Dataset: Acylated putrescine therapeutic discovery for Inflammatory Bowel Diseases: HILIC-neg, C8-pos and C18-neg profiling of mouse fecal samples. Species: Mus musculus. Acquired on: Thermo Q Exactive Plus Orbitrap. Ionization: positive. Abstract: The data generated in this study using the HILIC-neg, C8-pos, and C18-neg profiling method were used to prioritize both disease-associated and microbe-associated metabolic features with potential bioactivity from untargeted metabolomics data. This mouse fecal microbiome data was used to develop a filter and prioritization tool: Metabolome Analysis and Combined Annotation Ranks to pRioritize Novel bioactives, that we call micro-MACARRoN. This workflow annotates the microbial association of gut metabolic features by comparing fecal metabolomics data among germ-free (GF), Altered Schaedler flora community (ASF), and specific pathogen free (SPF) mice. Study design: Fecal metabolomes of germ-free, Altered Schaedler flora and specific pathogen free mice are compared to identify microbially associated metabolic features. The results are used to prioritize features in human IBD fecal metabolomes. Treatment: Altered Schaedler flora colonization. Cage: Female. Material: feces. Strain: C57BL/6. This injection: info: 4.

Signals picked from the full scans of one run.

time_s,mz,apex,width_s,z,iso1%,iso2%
339,441.334,1.1e6,5,1,29,6
339,377.268,7.7e5,7,1,25,-
339,510.437,6.4e5,4,1,32,-
340,466.411,5.3e5,5,1,30,-
340,419.352,2.7e5,7,1,30,-
340,256.227,2.7e5,12,-,-,-
340,450.395,2.6e5,4,1,24,-
340,422.384,3.6e5,4,1,29,-
340,571.722,1.9e5,5,3,102,-
340,449.154,5.0e5,9,-,-,-
340,340.291,2.1e5,4,-,-,-
341,337.271,1.1e6,4,1,23,-
341,444.380,9.9e5,5,-,-,-
341,317.305,3.3e5,4,-,-,-
341,592.074,3.2e5,6,1,27,-
341,243.196,2.2e5,8,-,-,-
341,424.283,7.0e5,4,1,24,-
341,250.178,6.2e5,5,1,12,-
341,782.555,2.0e5,6,-,-,-
341,362.303,2.8e5,5,-,-,-
341,542.390,2.8e5,7,-,-,-
341,399.251,2.4e5,9,1,30,-
341,339.287,9.3e5,4,-,-,-
341,527.715,3.3e5,7,3,72,-
341,606.749,2.6e5,6,1,33,-
341,343.332,2.1e5,4,-,-,-
341,669.614,1.9e5,3,1,42,-
342,636.554,6.4e5,6,1,50,13
342,322.251,5.4e5,5,1,19,-
342,557.066,2.6e5,5,3,95,-
342,542.725,3.1e5,5,3,51,-
342,513.040,2.6e5,5,-,-,-
342,571.742,2.0e5,6,-,-,-
343,296.220,7.2e5,7,1,17,-
343,334.311,4.7e5,10,-,-,-
343,339.345,4.3e5,10,-,-,-
343,456.441,3.1e5,4,-,-,-
343,607.084,2.7e5,5,-,-,-
343,783.057,2.0e5,6,2,54,-
343,715.501,4.1e5,4,-,-,-
343,592.409,3.1e5,6,-,-,-
343,739.031,2.1e5,6,-,-,-
343,348.290,7.6e5,5,1,25,-
343,252.046,2.5e5,7,-,-,-
343,288.922,2.4e5,7,-,-,-
343,483.381,2.7e5,5,1,36,-
344,636.480,2.8e5,9,-,-,-
344,738.529,2.5e5,6,-,-,-
344,356.292,2.3e5,5,-,-,-
344,302.938,2.1e5,6,-,-,-
344,498.364,2.4e5,5,3,70,-
344,760.542,2.4e5,7,-,-,-
344,513.374,2.0e5,3,-,-,-
344,664.586,9.6e5,4,1,47,12
344,716.513,2.4e5,6,2,61,-
344,455.335,2.3e5,4,1,39,-
344,282.204,1.9e5,22,-,-,-
345,435.347,2.2e5,4,-,-,-
346,576.394,2.5e5,5,-,-,-
346,457.185,2.6e5,4,1,38,-
346,636.981,1.9e5,8,-,-,-
346,425.305,6.2e5,6,1,24,-
346,538.387,4.5e5,4,1,29,-
346,581.757,2.0e5,6,-,-,-
346,694.503,1.9e5,7,-,-,-
347,569.478,3.0e5,3,1,31,-
347,305.245,2.4e5,2,-,-,-
347,609.484,3.7e5,2,1,39,-
347,379.263,3.0e5,3,1,28,-
348,625.449,9.5e5,2,1,45,7
348,389.198,8.9e5,3,-,-,-
348,508.377,6.8e5,4,-,-,-
348,403.213,3.3e5,3,-,-,-
348,395.215,2.9e5,3,1,26,-
348,929.688,2.5e5,2,1,54,-
348,381.232,7.0e5,4,1,23,-
348,374.307,4.1e5,3,-,-,-
348,367.216,3.5e5,3,-,-,-
348,693.436,2.8e5,3,-,-,-
348,353.237,2.6e5,4,-,-,-
348,354.337,2.0e5,7,-,-,-
348,406.297,5.2e5,3,-,-,-
348,631.465,2.5e5,3,-,-,-
348,380.247,2.4e5,3,-,-,-
348,711.575,1.1e6,3,1,52,11
348,421.310,4.8e5,3,-,-,-
348,719.561,3.8e5,4,1,48,-
348,390.201,2.1e5,3,-,-,-
349,488.312,3.9e5,3,-,-,-
349,300.290,2.5e5,3,-,-,-
349,552.406,2.2e5,4,3,106,-
349,423.267,1.9e5,2,-,-,-
349,329.005,1.9e5,26,-,-,-
349,679.519,9.3e5,2,1,42,-
349,685.535,6.3e5,3,1,47,-
349,508.347,5.7e5,3,1,50,-
349,513.303,3.7e5,2,1,43,-
349,430.332,2.9e5,3,-,-,-
349,764.605,2.9e5,2,-,-,-
349,611.421,2.5e5,2,3,145,-
349,983.759,2.1e5,2,-,-,-
349,747.505,3.9e5,2,-,-,-
349,510.393,3.0e5,3,-,-,-
349,382.327,2.4e5,1,-,-,-
349,643.606,2.2e5,1,-,-,-
349,764.569,2.1e5,1,-,-,-
349,613.451,2.1e5,2,-,-,-
349,757.655,5.5e5,3,-,-,-
349,399.328,4.2e5,3,-,-,-
349,597.080,4.1e5,3,-,-,-
350,447.346,4.7e5,2,-,-,-
350,562.072,3.5e5,2,-,-,-
350,714.606,3.3e5,2,-,-,-
350,785.669,3.4e5,2,-,-,-
350,591.404,3.1e5,2,-,-,-
351,444.272,7.3e5,8,-,-,-
351,468.345,7.2e5,2,-,-,-
351,763.565,5.9e5,3,-,-,-
351,1037.828,8.8e5,3,1,63,-
351,317.306,3.5e5,3,-,-,-
352,765.572,5.6e5,2,-,-,-
353,384.306,1.1e6,4,-,-,-
353,745.645,1.1e6,7,-,-,-
353,771.579,6.3e5,3,-,-,-
353,818.566,8.7e5,5,-,-,-
353,381.265,6.4e5,2,-,-,-
354,815.593,9.8e5,5,-,-,-
355,368.425,1.0e6,4,1,35,-
355,381.330,5.1e5,4,-,-,-
355,314.277,4.9e5,27,-,-,-
355,399.328,6.0e5,1,-,-,-
355,869.564,4.3e5,3,-,-,-
355,767.550,3.2e5,3,-,-,-
356,457.284,1.2e6,9,-,-,-
356,508.347,7.5e5,4,-,-,-
356,750.602,5.5e5,2,-,-,-
356,766.606,5.4e5,2,-,-,-
356,579.243,4.7e5,3,-,-,-
356,404.345,4.4e5,2,-,-,-
356,807.594,3.8e5,2,-,-,-
356,349.314,3.6e5,3,-,-,-
356,385.332,2.7e5,2,-,-,-
356,784.666,1.1e6,10,-,-,-
356,741.517,5.5e5,3,-,-,-
356,782.667,5.1e5,3,-,-,-
356,341.278,4.4e5,1,-,-,-
356,381.265,3.4e5,3,-,-,-
356,755.656,3.3e5,3,-,-,-
356,642.604,3.0e5,2,-,-,-
356,768.051,3.4e5,2,-,-,-
356,666.001,3.0e5,4,-,-,-
356,764.606,3.0e5,3,-,-,-
356,363.253,5.8e5,35,-,-,-
356,392.364,4.5e5,7,-,-,-
356,522.363,2.3e5,3,-,-,-
357,407.294,1.1e6,7,1,25,-
357,229.199,4.8e5,35,-,-,-
357,425.305,3.9e5,5,-,-,-
357,517.273,3.7e5,3,-,-,-
357,525.272,3.7e5,5,-,-,-
357,511.256,8.7e5,6,-,-,-
357,517.712,2.6e5,2,-,-,-
357,507.351,2.2e5,2,-,-,-
357,765.603,9.5e5,6,-,-,-
357,601.104,2.2e5,3,-,-,-
357,580.247,2.0e5,1,-,-,-
357,585.745,1.9e5,2,-,-,-
358,513.303,4.3e5,4,1,35,-
358,450.288,3.3e5,3,-,-,-
358,615.779,3.2e5,2,-,-,-
358,466.275,3.1e5,3,-,-,-
358,430.369,3.0e5,4,1,36,-
358,547.397,2.6e5,2,-,-,-
358,239.237,2.1e5,20,-,-,-
358,594.413,4.0e5,4,1,50,-
358,406.297,2.4e5,5,-,-,-
358,631.103,2.4e5,8,-,-,-
358,586.430,2.0e5,2,3,160,-
358,359.352,1.9e5,2,-,-,-
359,432.359,2.1e5,3,-,-,-
359,711.575,8.7e5,7,1,43,-
359,455.350,5.1e5,6,-,-,-
359,464.410,2.2e5,5,-,-,-
359,384.347,1.9e5,33,-,-,-
359,616.427,3.3e5,7,-,-,-
360,587.098,1.9e5,4,-,-,-
361,616.093,3.1e5,6,-,-,-
361,664.585,2.8e5,7,-,-,-
361,465.442,2.3e5,4,1,33,-
361,407.314,4.7e5,4,-,-,-
362,610.436,2.6e5,6,-,-,-
362,630.768,1.9e5,6,-,-,-
363,771.575,9.0e5,4,1,56,13
363,626.464,2.3e5,4,1,41,-
363,302.938,1.9e5,21,-,-,-
363,250.178,1.9e5,20,-,-,-
363,449.338,7.0e5,4,1,36,-
363,279.159,5.6e5,6,1,19,-
364,429.241,4.2e5,4,1,31,-
364,626.349,2.8e5,3,1,46,-
364,596.095,2.7e5,6,-,-,-
364,581.085,3.0e5,7,3,94,-
364,610.771,2.2e5,6,-,-,-
365,408.309,9.4e5,33,1,27,-
365,552.403,6.0e5,4,1,25,-
365,367.369,4.0e5,4,1,30,-
365,566.409,3.1e5,6,1,25,-
365,319.300,2.2e5,5,-,-,-
365,552.069,2.4e5,7,-,-,-
365,537.059,2.0e5,7,3,85,-
365,595.760,3.0e5,5,-,-,-
366,566.744,2.6e5,6,-,-,-
366,551.734,2.3e5,7,-,-,-
367,486.431,3.2e5,5,1,38,-
367,511.284,5.6e5,5,1,31,-
367,635.463,1.9e5,6,3,58,-
368,350.306,2.7e5,5,1,34,-
368,695.023,2.6e5,9,2,57,-
368,605.777,2.1e5,6,-,-,-
369,393.298,7.4e5,4,1,31,-
369,402.358,3.0e5,5,1,27,-
369,388.342,3.9e5,4,1,20,-
369,583.397,3.5e5,9,1,38,-
369,635.128,2.1e5,5,-,-,-
369,635.774,2.0e5,7,-,-,-
369,620.452,2.1e5,5,-,-,-
370,694.521,3.1e5,10,-,-,-
370,464.410,4.4e5,4,1,34,-
370,468.358,1.0e6,5,-,-,-
370,446.376,5.0e5,5,-,-,-
370,485.340,7.0e5,4,1,31,8
370,682.448,2.1e5,5,-,-,-
371,445.368,2.0e5,9,-,-,-
371,324.326,3.6e5,5,1,24,-
371,591.101,2.1e5,8,-,-,-
372,484.473,3.0e5,4,1,36,-
372,369.241,2.5e5,28,-,-,-
372,576.426,2.3e5,6,1,26,78
372,416.360,2.0e5,4,-,-,-
372,373.332,4.7e5,4,1,21,-
372,441.337,3.1e5,4,1,31,-
373,423.326,1.0e6,4,1,31,-
373,644.458,1.9e5,5,3,89,-
373,355.321,1.9e5,3,1,28,-
373,415.358,7.6e5,5,-,-,-
373,472.379,2.3e5,4,-,-,-
373,437.339,3.8e5,5,1,37,-
373,519.360,2.2e5,16,-,-,-
374,395.368,3.7e5,4,1,35,-
374,615.108,2.7e5,7,3,94,-
374,252.046,2.6e5,27,-,-,-
374,629.784,2.1e5,6,3,108,-
374,447.384,4.2e5,6,1,27,-
375,600.432,2.7e5,7,3,99,-
376,585.757,2.5e5,7,3,98,-
376,571.416,2.1e5,7,-,-,-
377,417.372,6.6e5,5,1,32,-
377,434.400,1.9e5,4,1,31,-
377,278.246,3.6e5,26,-,-,-
377,439.355,3.5e5,4,1,39,-
377,399.362,3.0e5,4,1,28,-
377,556.406,2.6e5,6,3,73,-
377,669.151,2.0e5,6,-,-,-
377,459.201,3.0e5,5,-,-,-
377,405.229,2.1e5,5,-,-,-
378,263.237,4.0e5,4,1,21,-
378,425.378,2.7e5,6,1,35,-
378,266.173,6.9e5,5,1,16,-
378,306.277,8.7e5,27,1,21,-
378,391.213,6.8e5,4,1,19,-
378,323.226,5.9e5,5,1,21,12
378,331.261,4.8e5,4,1,24,-
378,383.247,4.2e5,5,1,23,-
378,327.309,4.0e5,4,-,-,-
378,329.243,3.4e5,3,1,20,-
378,607.498,2.9e5,3,1,37,-
378,355.252,2.7e5,5,1,24,-
378,407.294,2.5e5,5,-,-,-
378,654.475,2.4e5,7,3,94,-
378,629.480,2.4e5,3,1,38,-
378,571.082,2.2e5,7,-,-,-
378,369.231,2.0e5,4,-,-,-
378,238.068,4.6e5,29,-,-,-
378,256.227,2.7e5,6,1,17,-
379,449.339,8.5e5,4,1,32,-
379,428.361,4.6e5,5,-,-,-
379,639.800,2.2e5,7,-,-,-
379,444.382,4.1e5,8,1,28,-
380,723.543,3.7e5,9,1,45,-
380,640.134,2.2e5,6,3,76,-
380,625.125,2.2e5,7,3,114,-
381,343.321,3.2e5,4,1,19,-
381,362.363,6.2e5,4,1,25,-
381,724.044,3.3e5,10,-,-,-
381,580.401,3.1e5,4,-,-,-
382,566.349,2.8e5,28,-,-,-
382,610.783,2.0e5,8,-,-,-
383,334.308,7.5e5,5,1,23,-
383,632.396,2.5e5,6,1,42,-
383,610.448,2.4e5,5,-,-,-
383,343.369,2.0e5,4,1,23,-
383,547.390,1.9e5,4,1,38,-
383,465.371,2.2e5,9,-,-,-
384,634.789,2.6e5,7,-,-,-
385,649.131,2.1e5,7,-,-,-
385,488.447,9.3e5,4,1,38,-
385,415.357,2.9e5,5,1,21,-
385,634.454,3.1e5,7,-,-,-
385,566.422,2.2e5,5,1,35,-
385,449.154,6.0e5,27,-,-,-
385,619.779,2.7e5,7,3,86,-
385,585.432,2.3e5,5,-,-,-
386,649.465,2.0e5,8,-,-,-
386,703.508,1.9e5,7,3,73,-
386,613.387,3.8e5,4,1,40,-
387,810.496,4.3e5,5,1,56,19
387,395.368,1.1e6,5,1,33,-
387,664.437,3.6e5,4,1,45,-
387,590.763,2.4e5,6,3,65,-
387,467.329,2.3e5,3,1,39,-
388,688.497,2.5e5,5,-,-,-
389,934.747,5.7e5,3,1,56,23
389,590.428,3.3e5,8,-,-,-
389,576.088,2.4e5,5,-,-,-
389,605.104,2.3e5,6,-,-,-
389,474.431,1.9e5,4,1,35,-
389,788.689,9.6e5,3,1,55,17
389,718.632,4.5e5,5,-,-,-
389,690.601,3.6e5,6,1,49,-
389,393.334,2.5e5,4,-,-,-
389,643.612,2.1e5,5,-,-,-
389,377.301,6.9e5,4,-,-,-
389,673.822,2.7e5,5,3,89,-
389,688.833,2.3e5,5,3,77,-
389,551.746,2.2e5,3,-,-,-
389,621.630,4.6e5,5,-,-,-
390,605.438,2.4e5,8,-,-,-
390,436.415,2.3e5,3,-,-,-
390,552.428,1.1e6,5,1,19,-
390,752.564,5.1e5,9,-,-,-
390,732.661,3.5e5,4,1,60,-
390,561.078,3.2e5,2,-,-,-
390,593.598,2.9e5,5,1,42,-
390,422.294,2.6e5,3,-,-,-
390,538.424,2.3e5,3,-,-,-
390,719.636,2.2e5,7,1,41,-
390,576.422,1.9e5,5,-,-,-
390,496.377,4.9e5,4,1,42,-
391,446.400,6.8e5,6,1,36,-
391,371.391,5.4e5,5,-,-,-
391,507.720,2.5e5,4,-,-,-
391,396.395,1.1e6,5,1,27,-
391,644.469,3.5e5,6,-,-,-
391,303.304,3.2e5,5,-,-,-
391,322.319,5.7e5,5,-,-,-
391,753.065,4.4e5,9,-,-,-
391,575.753,2.4e5,9,-,-,-
391,282.279,1.9e5,6,-,-,-
391,226.217,1.9e5,7,-,-,-
391,759.672,5.9e5,4,1,54,-
391,427.357,5.0e5,9,-,-,-
391,448.415,4.6e5,3,-,-,-
391,411.431,2.8e5,5,1,32,-
391,659.146,2.8e5,6,3,164,-
391,414.382,2.0e5,4,-,-,-
391,437.447,1.9e5,5,-,-,-
391,383.400,1.9e5,5,-,-,-
392,561.412,3.0e5,3,-,-,-
392,644.805,3.0e5,8,3,89,-
392,630.130,3.1e5,7,3,59,-
392,724.683,4.5e5,4,1,59,-
392,477.316,2.8e5,4,-,-,-
392,683.488,2.2e5,6,-,-,-
392,508.054,1.9e5,7,-,-,-
393,295.300,6.6e5,4,1,27,-
393,413.378,5.5e5,4,-,-,-
393,444.385,5.3e5,4,1,26,-
393,443.389,2.5e5,5,-,-,-
393,797.676,3.1e5,3,-,-,-
393,766.881,2.0e5,3,-,-,-
393,449.340,1.9e5,6,-,-,-
393,471.300,3.1e5,4,1,30,-
393,615.788,1.9e5,5,-,-,-
393,579.669,1.9e5,2,-,-,-
393,712.413,2.5e5,5,1,54,-
393,639.795,2.4e5,4,-,-,-
393,330.699,2.0e5,3,-,-,-
393,313.310,1.9e5,4,-,-,-
393,706.397,1.9e5,4,-,-,-
394,796.672,1.1e6,3,-,-,-
394,645.430,1.0e6,4,1,24,-
394,435.325,4.1e5,4,-,-,-
394,767.637,2.6e5,4,1,52,-
394,827.637,2.3e5,6,-,-,-
394,739.606,2.2e5,5,-,-,-
394,753.565,2.1e5,4,-,-,-
394,737.194,1.9e5,5,-,-,-
394,410.318,6.0e5,8,-,-,-
394,972.756,4.8e5,3,-,-,-
394,623.420,2.9e5,5,-,-,-
